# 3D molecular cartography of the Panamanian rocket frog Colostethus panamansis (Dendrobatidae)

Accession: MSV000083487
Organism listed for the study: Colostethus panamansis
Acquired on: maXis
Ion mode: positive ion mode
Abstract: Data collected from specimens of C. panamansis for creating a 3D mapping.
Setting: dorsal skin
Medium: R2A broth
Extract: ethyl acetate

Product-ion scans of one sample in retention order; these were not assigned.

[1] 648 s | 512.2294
strong (>30%): 239.959 241.966 243.976 257.975 259.974 269.961 285.963 287.974 510.260
medium (5-30%): 303.973

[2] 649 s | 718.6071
strong (>30%): 577.604 578.606
medium (5-30%): 95.099 239.272 265.290 308.332 553.209 575.592 576.595 579.605

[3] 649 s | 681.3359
strong (>30%): 223.104 229.187 270.278 305.291 495.242 591.369 592.367 607.354 635.361 679.554

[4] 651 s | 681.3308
strong (>30%): 136.091 591.371 592.368 679.407 681.322
medium (5-30%): 270.233 283.213 337.236 463.277 510.250

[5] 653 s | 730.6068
strong (>30%): 589.606 590.607
medium (5-30%): 95.100 109.117 184.101 252.983 261.151 325.323 326.324 591.613

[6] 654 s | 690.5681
strong (>30%): 549.573 551.584
medium (5-30%): 237.258 239.273 311.299 313.318 377.327 508.253 550.576 552.580

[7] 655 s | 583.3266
strong (>30%): 115.093 187.024 189.116 266.183 335.276 344.224 354.324 444.319 521.347 581.373

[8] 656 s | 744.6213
strong (>30%): 603.628 604.630
medium (5-30%): 155.090 205.225 209.111 230.997 244.166 339.342 405.240 605.641

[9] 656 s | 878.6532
strong (>30%): 575.586 576.590
medium (5-30%): 109.115 138.088 183.177 220.069 304.125 369.280 551.579 577.593

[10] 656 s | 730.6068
strong (>30%): 589.606 590.606
medium (5-30%): 123.060 265.288 294.321 591.615
weak (<5%): 95.103 109.115 111.129 149.155

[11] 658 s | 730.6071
strong (>30%): 589.608 590.609
medium (5-30%): 95.100 109.117 247.279 265.294 325.324 591.614
weak (<5%): 135.138 252.984

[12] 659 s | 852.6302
strong (>30%): 549.566 550.575
medium (5-30%): 188.114 206.132 231.001 286.106 450.224 511.262 551.578 834.502

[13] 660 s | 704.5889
strong (>30%): 563.584 564.595
medium (5-30%): 135.140 229.189 239.277 251.274 294.320 313.319 516.259 565.593

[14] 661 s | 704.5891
strong (>30%): 563.585 564.589
medium (5-30%): 239.274 249.025 294.319 335.282 516.252 565.583
weak (<5%): 109.116 313.317

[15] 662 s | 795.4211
strong (>30%): 299.213 347.185 358.226 377.330 411.225 438.257 510.253 512.258 551.390 705.451

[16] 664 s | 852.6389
strong (>30%): 549.567 550.570
medium (5-30%): 135.135 188.119 229.188 304.126 479.206 543.231 551.583 667.444

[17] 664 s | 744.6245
strong (>30%): 603.629 604.622 605.636
medium (5-30%): 142.972 252.985 265.290 300.213 308.343 339.328 578.609

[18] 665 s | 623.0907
strong (>30%): 478.063 540.086 558.102
medium (5-30%): 332.003 394.030 414.036 416.034 456.055 476.065 541.090

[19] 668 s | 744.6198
strong (>30%): 603.625 604.631 605.629
medium (5-30%): 97.120 118.098 121.119 135.134 265.292 288.183 606.644

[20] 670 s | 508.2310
strong (>30%): 237.963 239.965 240.972 241.976 255.974 257.976 281.957 283.958 285.970 301.971

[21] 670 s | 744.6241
strong (>30%): 603.630 604.630
medium (5-30%): 135.136 149.151 151.166 181.148 265.288 266.296 605.640 606.638

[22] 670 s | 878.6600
strong (>30%): 575.587 576.592
medium (5-30%): 133.082 196.092 220.070 286.111 304.122 311.303 381.346 577.601

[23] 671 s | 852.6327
strong (>30%): 549.569 550.570
medium (5-30%): 133.107 268.098 304.121 511.259 522.284 551.581 737.048 768.620

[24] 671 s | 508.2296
strong (>30%): 237.959 238.963 239.978 241.977 255.976 257.976 259.978 265.962 267.957 283.965

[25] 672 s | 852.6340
strong (>30%): 549.564 550.563
medium (5-30%): 123.100 203.144 250.088 458.289 510.243 512.252 551.567 850.471

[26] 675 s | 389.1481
strong (>30%): 223.096 225.077 299.110
medium (5-30%): 121.121 167.074 207.061 226.074 227.060 281.090 300.109

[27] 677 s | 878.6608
strong (>30%): 575.593 576.593
medium (5-30%): 206.130 220.067 265.145 375.173 470.266 549.554 575.532 577.599

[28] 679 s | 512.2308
strong (>30%): 239.960 241.964 243.976 257.975 259.975 269.960 283.957 285.962 287.976
medium (5-30%): 258.975

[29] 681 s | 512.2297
strong (>30%): 241.964 243.979 257.976 259.976 269.961 283.958 285.960 287.973 303.970 510.261

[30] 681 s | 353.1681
strong (>30%): 147.111 175.112
medium (5-30%): 159.118 168.132 173.134 176.110 189.132 291.174 306.178 309.192

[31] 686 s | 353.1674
strong (>30%): 175.111 189.130 309.188
medium (5-30%): 147.112 173.133 176.119 219.113 291.177 310.202 337.380

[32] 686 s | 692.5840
strong (>30%): 549.568 550.573 551.585 552.587
medium (5-30%): 95.097 239.276 280.305 282.321 313.325 553.603

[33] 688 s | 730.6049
strong (>30%): 589.605 590.612
medium (5-30%): 265.292 294.323 591.621
weak (<5%): 95.099 135.137 149.154 727.569 728.574

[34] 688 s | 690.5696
strong (>30%): 549.571 550.572 551.584 552.588
medium (5-30%): 137.151 239.271 282.313 313.324 354.176 372.244

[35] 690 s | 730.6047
strong (>30%): 589.606 590.612
medium (5-30%): 95.099 135.136 294.325 325.326 339.330 591.607 727.559 728.562

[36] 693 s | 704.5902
strong (>30%): 563.587 564.591
medium (5-30%): 239.270 294.320 565.597 566.598
weak (<5%): 95.101 137.151 149.151 233.260

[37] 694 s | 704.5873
strong (>30%): 563.587 564.588
medium (5-30%): 121.120 239.272 325.321 565.591
weak (<5%): 111.130 123.134 282.321 300.106

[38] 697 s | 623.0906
strong (>30%): 394.027 476.065 478.061 540.088 558.100
medium (5-30%): 332.004 352.011 414.039 416.034 456.055

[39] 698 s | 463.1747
strong (>30%): 223.097 225.078 299.105 300.108
medium (5-30%): 211.061 224.099 226.078 227.057 281.093 301.106

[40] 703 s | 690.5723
strong (>30%): 549.567 551.584
medium (5-30%): 95.100 134.106 177.007 239.269 313.320 550.574 552.587 554.087

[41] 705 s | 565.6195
strong (>30%): 282.321 310.359
medium (5-30%): 176.092 281.335 283.324 299.350 309.373 311.359 327.384 562.497

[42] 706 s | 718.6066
strong (>30%): 575.586 577.603 578.608
medium (5-30%): 109.119 239.271 265.293 308.342 576.589 579.610
weak (<5%): 135.136

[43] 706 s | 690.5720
strong (>30%): 549.569 550.574 551.584
medium (5-30%): 95.097 137.152 239.270 313.313 552.591 554.091 554.117

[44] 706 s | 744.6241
strong (>30%): 603.624 604.633
medium (5-30%): 164.033 265.294 283.227 339.333 340.350 578.601 601.575 605.639

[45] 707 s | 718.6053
strong (>30%): 575.588 577.604 578.606
medium (5-30%): 239.269 265.291 308.343 576.590 579.611
weak (<5%): 123.135 339.341

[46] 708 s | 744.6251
strong (>30%): 603.627 604.628
medium (5-30%): 95.102 135.130 164.033 308.331 578.603 601.562 605.635 741.586

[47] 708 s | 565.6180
strong (>30%): 281.336 282.322 310.357
medium (5-30%): 283.327 284.335 299.351 309.368 311.364 327.387 512.264

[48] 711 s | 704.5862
strong (>30%): 355.125 563.588 564.591
medium (5-30%): 223.094 239.275 294.321 299.108 313.316 359.081 565.587

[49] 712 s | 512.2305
strong (>30%): 241.967 243.979 256.974 257.975 259.974 269.956 283.956 285.965 287.971 510.256

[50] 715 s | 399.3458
strong (>30%): 123.097 142.051 154.890 223.129 227.129 291.208 320.257 336.275 337.286 355.256

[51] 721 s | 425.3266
strong (>30%): 97.117 100.054 101.086 121.078 171.033 219.085 224.159 237.142 239.185 333.185

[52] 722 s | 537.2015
strong (>30%): 282.320
medium (5-30%): 223.096 225.078 281.336 283.324 285.056 299.108 299.349 355.129 461.340

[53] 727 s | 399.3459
strong (>30%): 205.091 291.220 336.281
medium (5-30%): 127.098 156.162 158.160 179.114 185.068 203.090 285.191

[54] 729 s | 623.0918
strong (>30%): 478.066 540.094 558.107
medium (5-30%): 332.008 394.032 414.045 416.038 456.060 476.069 541.097

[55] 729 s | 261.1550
strong (>30%): 128.128 132.093 136.083 157.095 158.095 159.137 160.143 166.095 182.098 259.154

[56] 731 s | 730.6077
strong (>30%): 589.614 590.615
medium (5-30%): 135.138 265.290 321.329 325.325 339.344 587.585 591.617 728.596

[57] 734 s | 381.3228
strong (>30%): 234.147 291.219 336.281
medium (5-30%): 111.134 178.104 225.192 263.186 279.212 293.188 308.289

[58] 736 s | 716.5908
strong (>30%): 575.598 576.595 577.612 578.617
medium (5-30%): 109.116 111.134 135.141 239.282 265.291 313.321

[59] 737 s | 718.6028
strong (>30%): 575.597 577.608 578.613
medium (5-30%): 95.099 135.137 149.153 239.271 308.344 576.594 579.619

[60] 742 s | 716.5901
strong (>30%): 575.596 576.594 577.607
medium (5-30%): 111.132 123.138 155.167 265.295 308.337 551.584 578.611

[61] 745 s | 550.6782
strong (>30%): 111.136 135.138 146.042 155.150 172.124 219.029 243.983 259.979 311.345 324.199

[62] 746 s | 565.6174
strong (>30%): 282.322 310.357
medium (5-30%): 232.056 289.208 299.353 300.352 309.369 311.365 327.383 532.240

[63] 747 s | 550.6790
strong (>30%): 193.041 241.252 251.132 299.265 305.178 514.241
medium (5-30%): 115.089 267.038 376.121 506.292

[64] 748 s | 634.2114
strong (>30%): 224.096 227.078 286.059 299.112 300.111 301.107 356.123 357.124 358.120 361.083

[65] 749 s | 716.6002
strong (>30%): 575.590 576.595 577.604 578.612
medium (5-30%): 131.053 165.025 239.096 265.291 308.336 579.610

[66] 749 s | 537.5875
strong (>30%): 282.321 299.350
medium (5-30%): 113.119 187.141 266.139 270.019 281.333 283.328 303.092 356.176

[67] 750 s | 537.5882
strong (>30%): 282.319
medium (5-30%): 281.336 283.321 299.351 535.359
weak (<5%): 103.094 111.101 282.167 285.096 300.350

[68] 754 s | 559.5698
strong (>30%): 103.133 235.242 247.109 263.186 303.204 307.981 329.256 469.463 556.301 557.491

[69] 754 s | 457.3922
strong (>30%): 107.068 180.110 180.203 199.133 213.201 263.146 286.103 309.165 313.236 396.212

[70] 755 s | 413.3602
strong (>30%): 104.024 159.099 165.155 177.156 180.080 213.171 236.073 286.172 296.278 411.381

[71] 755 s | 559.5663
strong (>30%): 123.098 139.107 182.212 210.089 221.137 284.193 287.135 300.198 557.328 557.545

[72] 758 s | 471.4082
strong (>30%): 109.087 242.146 259.068 265.153 267.154 382.350 384.203 469.277 469.380 469.418

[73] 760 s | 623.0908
strong (>30%): 394.024 476.060 478.056 540.085 558.093
medium (5-30%): 332.001 352.010 416.035 456.053 541.093

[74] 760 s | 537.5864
strong (>30%): 282.318
medium (5-30%): 281.334 283.321 299.351
weak (<5%): 100.060 225.087 299.105 310.347 461.344 462.331

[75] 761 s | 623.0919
strong (>30%): 478.060 540.082 558.095
medium (5-30%): 332.000 394.022 414.039 416.031 456.051 458.049 476.063

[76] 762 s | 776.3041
strong (>30%): 299.103 355.121 356.115 359.077
medium (5-30%): 223.095 285.046 357.120 371.153 372.153 429.150

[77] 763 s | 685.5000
strong (>30%): 440.275 496.342 497.334 552.408 553.405 608.500 610.491 665.555 682.366 683.385

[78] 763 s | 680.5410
strong (>30%): 495.334 551.406 552.407 607.471 663.547
medium (5-30%): 439.264 496.337 553.407 608.488 664.550

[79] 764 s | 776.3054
strong (>30%): 285.054 299.102 355.120 356.118 359.077 371.150
medium (5-30%): 223.095 357.118 372.160 429.154

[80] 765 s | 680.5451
strong (>30%): 495.334 551.405 552.412 607.473 608.482 663.552
medium (5-30%): 237.147 439.267 496.337 664.551

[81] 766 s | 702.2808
strong (>30%): 223.097 285.048 299.104 355.119 356.122 359.079 563.583
medium (5-30%): 281.094 371.157 429.151

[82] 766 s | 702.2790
strong (>30%): 223.092 299.098 355.118 359.079
medium (5-30%): 356.121 360.079 371.167 373.147 447.169 563.575

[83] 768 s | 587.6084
strong (>30%): 118.105 151.168 220.184 222.166 235.120 292.151 304.159 385.271 531.451 558.094

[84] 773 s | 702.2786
strong (>30%): 223.093 285.047 299.102 355.118 356.118 359.076
medium (5-30%): 225.073 357.116 371.151 429.146

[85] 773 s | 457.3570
strong (>30%): 127.123 149.154 209.075 209.121 210.111 211.139 217.151 279.164 291.177 399.367

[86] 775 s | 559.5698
strong (>30%): 132.084 148.049 201.200 207.132 212.120 266.183 293.087 356.119 365.319 473.469

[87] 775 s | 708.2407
strong (>30%): 223.088 300.103 355.121 356.117 357.116 358.114 361.077 372.155 373.151 374.150

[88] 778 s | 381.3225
strong (>30%): 225.190 234.142 279.204 291.208 336.273 337.278
medium (5-30%): 125.082 150.148 157.157 236.161

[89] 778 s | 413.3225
strong (>30%): 109.117 125.077 189.042 189.059 217.154 301.175 352.253 354.285
medium (5-30%): 190.045 411.294

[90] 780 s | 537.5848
strong (>30%): 282.317
medium (5-30%): 281.332 283.319 299.344
weak (<5%): 123.057 283.066 284.346 297.147 300.339 503.403

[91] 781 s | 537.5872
strong (>30%): 282.314
medium (5-30%): 281.335 283.316 299.341
weak (<5%): 196.163 300.343 421.137 461.327 485.386 534.301

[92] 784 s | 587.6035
strong (>30%): 95.099 132.083 137.118 223.094 304.990 313.132 329.110 382.222 405.132 541.372

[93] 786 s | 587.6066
strong (>30%): 121.121 165.113 169.144 193.133 248.021 249.138 283.140 341.182 401.256 501.472

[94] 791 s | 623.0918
strong (>30%): 456.043 476.052 478.048 540.073 558.081
medium (5-30%): 269.969 394.011 414.025 416.022 541.084

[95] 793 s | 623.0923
strong (>30%): 476.045 478.046 540.069
medium (5-30%): 289.981 394.020 414.026 416.022 456.042 541.070 558.084

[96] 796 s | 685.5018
strong (>30%): 123.056 215.064 223.105 239.111 351.179 405.451 457.066 497.344 552.403 575.504

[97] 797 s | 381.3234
strong (>30%): 112.089 234.141 291.205 336.267
medium (5-30%): 126.108 180.126 206.145 233.186 236.154 263.169

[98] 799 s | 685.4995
strong (>30%): 117.104 239.124 266.172 406.163 441.280 496.334 497.336 592.347 609.469 683.461

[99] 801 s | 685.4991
strong (>30%): 356.108 496.324 497.328 498.346 552.411 553.396 609.452 610.475 611.481 665.535

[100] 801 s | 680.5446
strong (>30%): 439.252 495.320 496.329 551.393 607.461 608.468 663.535
medium (5-30%): 552.396 609.464 664.536

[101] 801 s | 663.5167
strong (>30%): 439.255 495.325 496.322 551.396
medium (5-30%): 123.093 440.264 497.329 607.461 608.464 663.525

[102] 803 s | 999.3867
strong (>30%): 299.096 355.111 359.068 372.139
medium (5-30%): 356.115 357.111 371.149 373.138 429.136 430.134

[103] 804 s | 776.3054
strong (>30%): 223.090 285.041 299.096 355.110 359.070 371.145
medium (5-30%): 167.075 356.113 357.109 429.140

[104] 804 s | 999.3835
strong (>30%): 355.111 356.117 359.071 371.144 429.140
medium (5-30%): 223.092 299.101 357.105 372.146 445.171

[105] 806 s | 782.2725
strong (>30%): 299.094 300.098 301.093 355.110 356.111 357.110 358.107 373.145 431.142 782.273

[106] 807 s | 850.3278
strong (>30%): 299.096 355.111 356.109 371.148
medium (5-30%): 223.087 285.041 357.109 359.069 373.134 429.141

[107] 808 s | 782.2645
strong (>30%): 167.076 223.090 225.072 299.098 355.110 356.107 357.112 359.073 360.070 361.069

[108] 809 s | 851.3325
strong (>30%): 299.098 355.109
medium (5-30%): 223.092 225.067 356.110 357.109 359.066 360.071 371.142 429.136

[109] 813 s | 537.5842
strong (>30%): 282.309
medium (5-30%): 201.037 281.328 283.318 285.077 299.341 300.342 307.181 433.392 461.323

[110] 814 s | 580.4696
strong (>30%): 96.934 154.069 193.034 277.163 299.335 359.192 380.282 491.272 501.419 537.497

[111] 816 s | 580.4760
strong (>30%): 580.480
medium (5-30%): 124.102 138.066 270.077 282.308 291.189 324.262 380.283 578.631 578.723

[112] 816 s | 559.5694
strong (>30%): 559.578
medium (5-30%): 114.069 179.157 209.205 248.012 322.280 328.166 340.282 341.289 557.559

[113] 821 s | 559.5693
strong (>30%): 160.090 174.098 204.085 222.122 229.175 248.027 259.129 299.233 498.523 500.431

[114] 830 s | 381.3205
strong (>30%): 234.138 291.202 336.265 337.276
medium (5-30%): 123.096 175.052 180.119 225.185 236.152 292.211

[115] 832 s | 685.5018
strong (>30%): 264.126 268.048 281.085 284.229 287.117 357.089 359.078 506.206 552.369 682.367

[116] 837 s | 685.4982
strong (>30%): 131.019 175.055 248.022 323.178 355.119 356.100 359.064 649.559 682.356 683.722

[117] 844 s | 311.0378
strong (>30%): 175.054
medium (5-30%): 109.110 120.099 133.006 139.093 164.121 165.009 176.053 187.148 211.120

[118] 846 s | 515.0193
strong (>30%): 175.056
medium (5-30%): 176.062 243.051 251.056 311.050
weak (<5%): 131.020 142.952 222.047 311.161 356.066
